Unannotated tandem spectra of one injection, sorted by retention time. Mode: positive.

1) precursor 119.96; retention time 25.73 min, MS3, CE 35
strong (>30%): 93.0014 103.0271
medium (5-30%): 91.8867

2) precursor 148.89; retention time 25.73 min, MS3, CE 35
strong (>30%): 63.0833 131.1088

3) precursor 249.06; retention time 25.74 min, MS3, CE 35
strong (>30%): 150.0000 151.9968 231.0946
medium (5-30%): 133.1238 200.9803 203.1014
weak (<5%): 115.9491 154.8089

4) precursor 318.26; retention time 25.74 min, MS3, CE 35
strong (>30%): 128.9936 201.1295
medium (5-30%): 219.1414 282.1928 300.3512 301.3451

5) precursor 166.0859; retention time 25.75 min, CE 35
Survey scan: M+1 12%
strong (>30%): 120.9807
medium (5-30%): 120.2294 149.9107

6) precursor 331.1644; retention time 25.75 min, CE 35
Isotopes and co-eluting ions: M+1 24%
strong (>30%): 166.1161
medium (5-30%): 313.3069
weak (<5%): 149.0187

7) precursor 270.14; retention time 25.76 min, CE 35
strong (>30%): 155.9971 224.1039 252.0628
medium (5-30%): 109.9364

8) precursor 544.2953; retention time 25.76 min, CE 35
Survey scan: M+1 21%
strong (>30%): 318.2749
weak (<5%): 373.4083

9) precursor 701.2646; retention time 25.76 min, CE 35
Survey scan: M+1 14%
strong (>30%): 475.2333 535.8668
medium (5-30%): 366.0211 419.1209 492.2506 536.5148 645.8709 657.4140 683.2679
weak (<5%): 372.4446 423.6614 457.1915

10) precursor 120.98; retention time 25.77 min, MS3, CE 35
strong (>30%): 93.9747 103.9823
medium (5-30%): 91.0011 92.8082
weak (<5%): 78.9527

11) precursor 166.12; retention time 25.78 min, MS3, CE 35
strong (>30%): 119.9632
medium (5-30%): 148.9003

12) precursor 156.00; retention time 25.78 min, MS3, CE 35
strong (>30%): 109.9162

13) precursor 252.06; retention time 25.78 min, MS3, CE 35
strong (>30%): 224.2175

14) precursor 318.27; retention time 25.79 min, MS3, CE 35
strong (>30%): 201.1481
medium (5-30%): 129.0596 168.9853 219.0889 282.3838 300.1874
weak (<5%): 149.0945 301.3382

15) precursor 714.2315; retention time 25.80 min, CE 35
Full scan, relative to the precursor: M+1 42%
strong (>30%): 549.2441
medium (5-30%): 548.6105

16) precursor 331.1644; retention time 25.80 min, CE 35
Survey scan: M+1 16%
strong (>30%): 166.0644
medium (5-30%): 119.9629
weak (<5%): 313.0618 322.0711

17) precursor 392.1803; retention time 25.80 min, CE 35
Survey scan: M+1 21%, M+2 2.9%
strong (>30%): 165.9783 167.0155 227.0547 228.1720
medium (5-30%): 120.0078
weak (<5%): 121.1167

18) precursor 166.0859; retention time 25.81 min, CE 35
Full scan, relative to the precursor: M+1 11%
strong (>30%): 120.9560
medium (5-30%): 120.0666 149.8976

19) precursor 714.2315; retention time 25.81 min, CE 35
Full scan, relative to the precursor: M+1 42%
strong (>30%): 549.1393 550.1011
weak (<5%): 696.7023

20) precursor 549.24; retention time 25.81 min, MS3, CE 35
strong (>30%): 340.0369 383.9402
medium (5-30%): 294.1243 385.1614
weak (<5%): 386.0654

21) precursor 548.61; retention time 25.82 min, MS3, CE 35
strong (>30%): 293.8922 339.9875 384.0071
medium (5-30%): 175.0021 340.6491 406.1595
weak (<5%): 385.0304

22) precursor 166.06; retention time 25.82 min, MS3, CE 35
strong (>30%): 120.0072
medium (5-30%): 148.9851

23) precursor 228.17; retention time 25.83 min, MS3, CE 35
strong (>30%): 210.0717
medium (5-30%): 116.0200 116.9396 181.8682

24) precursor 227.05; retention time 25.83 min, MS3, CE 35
strong (>30%): 209.0424
medium (5-30%): 116.0470 181.0507

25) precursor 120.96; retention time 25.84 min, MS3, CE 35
strong (>30%): 94.0682 104.1178
medium (5-30%): 91.8741 93.0938 102.9929

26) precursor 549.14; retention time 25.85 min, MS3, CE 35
strong (>30%): 340.1006 384.1006
medium (5-30%): 174.8716 294.0724
weak (<5%): 385.9959

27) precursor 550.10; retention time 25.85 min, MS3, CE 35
strong (>30%): 294.1524 340.0265 341.0618 384.0762 385.1620
medium (5-30%): 174.7069 295.1442
weak (<5%): 386.7944 506.1102

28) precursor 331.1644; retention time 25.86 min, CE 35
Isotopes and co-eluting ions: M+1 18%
strong (>30%): 165.9925
medium (5-30%): 120.0207

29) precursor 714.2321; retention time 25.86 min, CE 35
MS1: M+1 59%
strong (>30%): 549.1870
medium (5-30%): 548.4439

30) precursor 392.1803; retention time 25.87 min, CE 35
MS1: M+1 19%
strong (>30%): 166.0194 167.1100 227.0643 228.1410
medium (5-30%): 120.0444
weak (<5%): 120.9793

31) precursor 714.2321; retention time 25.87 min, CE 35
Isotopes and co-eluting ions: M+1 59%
strong (>30%): 549.1453 550.1360
medium (5-30%): 489.0901 631.8437 697.2394
weak (<5%): 341.3832

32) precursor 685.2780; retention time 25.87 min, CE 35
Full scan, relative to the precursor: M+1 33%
strong (>30%): 520.2825

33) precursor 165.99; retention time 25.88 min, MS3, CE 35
strong (>30%): 120.0016
medium (5-30%): 148.9941
weak (<5%): 147.9202

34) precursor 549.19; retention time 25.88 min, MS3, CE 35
strong (>30%): 340.0806
medium (5-30%): 294.2251 384.1946
weak (<5%): 175.0525 385.1129

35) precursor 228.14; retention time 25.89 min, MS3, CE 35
strong (>30%): 210.1231
medium (5-30%): 115.9184 117.0350 182.0555

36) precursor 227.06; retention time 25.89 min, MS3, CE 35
strong (>30%): 209.1118
medium (5-30%): 116.0312 181.0975

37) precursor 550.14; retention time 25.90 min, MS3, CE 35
strong (>30%): 294.0526 340.0417 341.1279 384.1230 385.1652 386.0433
medium (5-30%): 174.9492 295.0314 438.0304 531.9824
weak (<5%): 387.0414

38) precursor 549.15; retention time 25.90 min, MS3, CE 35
strong (>30%): 340.2239 384.1105

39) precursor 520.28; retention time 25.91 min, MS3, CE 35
strong (>30%): 355.2671 373.1300 474.1603
medium (5-30%): 337.1027 440.2861
weak (<5%): 484.4962

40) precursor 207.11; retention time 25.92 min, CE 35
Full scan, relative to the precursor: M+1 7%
strong (>30%): 151.1545
medium (5-30%): 133.1526 145.1158 190.1604

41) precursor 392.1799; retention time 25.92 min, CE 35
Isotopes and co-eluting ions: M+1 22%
strong (>30%): 166.0019 167.0754 227.0600 228.1407
medium (5-30%): 120.0691
weak (<5%): 121.0009

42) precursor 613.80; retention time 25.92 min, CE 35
strong (>30%): 365.2228 429.1926 431.3408 448.1568 449.1176 550.2868 570.2545
medium (5-30%): 429.9947 447.3907 516.2558 567.5953 595.5906

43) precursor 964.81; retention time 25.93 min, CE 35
strong (>30%): 691.6227 799.1529 885.1948
medium (5-30%): 665.4836 685.5670

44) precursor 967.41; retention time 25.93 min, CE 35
strong (>30%): 802.0171 884.0437
medium (5-30%): 664.1617 755.5084 766.1871 921.0557 931.1697

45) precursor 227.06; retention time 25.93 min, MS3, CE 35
strong (>30%): 209.1148
medium (5-30%): 115.8651 181.1388

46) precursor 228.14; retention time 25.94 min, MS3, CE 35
strong (>30%): 210.0783
medium (5-30%): 115.9750 117.0106 182.1852

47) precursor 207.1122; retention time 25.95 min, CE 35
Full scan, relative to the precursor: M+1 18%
strong (>30%): 151.0350

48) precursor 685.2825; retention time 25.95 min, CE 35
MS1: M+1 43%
strong (>30%): 520.3157

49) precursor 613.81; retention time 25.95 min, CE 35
strong (>30%): 446.3348 448.3626 572.3359
medium (5-30%): 159.0117 294.2164 383.2922 387.7255 388.4286 467.1414 501.6838 531.2062

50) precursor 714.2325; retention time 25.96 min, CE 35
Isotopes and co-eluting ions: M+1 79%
strong (>30%): 549.0792
medium (5-30%): 630.9153
weak (<5%): 696.6332

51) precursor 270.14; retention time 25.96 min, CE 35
strong (>30%): 156.0162 224.1181 252.0813
medium (5-30%): 109.9347

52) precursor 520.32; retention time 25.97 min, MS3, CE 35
strong (>30%): 355.1985 474.3221
medium (5-30%): 372.6962 373.3000 440.2177

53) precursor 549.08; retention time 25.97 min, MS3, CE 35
strong (>30%): 294.2446 340.1933 384.1721 385.3275
medium (5-30%): 275.8865 341.2598 373.3076 382.0665

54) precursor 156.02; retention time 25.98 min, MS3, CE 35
strong (>30%): 109.9417
weak (<5%): 95.0235

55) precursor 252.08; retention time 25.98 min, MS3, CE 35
strong (>30%): 224.1158
weak (<5%): 165.9785

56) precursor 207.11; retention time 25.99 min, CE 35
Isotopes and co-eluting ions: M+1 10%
strong (>30%): 89.0176 145.1313 189.1381 197.7865
medium (5-30%): 133.1755

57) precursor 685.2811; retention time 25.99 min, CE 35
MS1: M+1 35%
strong (>30%): 520.2881

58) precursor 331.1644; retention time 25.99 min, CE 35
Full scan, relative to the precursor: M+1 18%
strong (>30%): 165.9977 167.0937
medium (5-30%): 119.9803 227.1060 268.1790 314.2281

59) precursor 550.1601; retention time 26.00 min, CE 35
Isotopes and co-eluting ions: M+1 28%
strong (>30%): 385.1341

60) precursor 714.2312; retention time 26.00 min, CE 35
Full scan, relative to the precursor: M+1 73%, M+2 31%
strong (>30%): 549.0317 550.0593
medium (5-30%): 588.3080
weak (<5%): 440.2065 692.0827

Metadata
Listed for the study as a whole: food metagenome, blank sample
Instrument: LTQ-FT (Thermo Fisher Scientific)
This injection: organism: food metagenome; food: Cheese (Parmesan)
Project: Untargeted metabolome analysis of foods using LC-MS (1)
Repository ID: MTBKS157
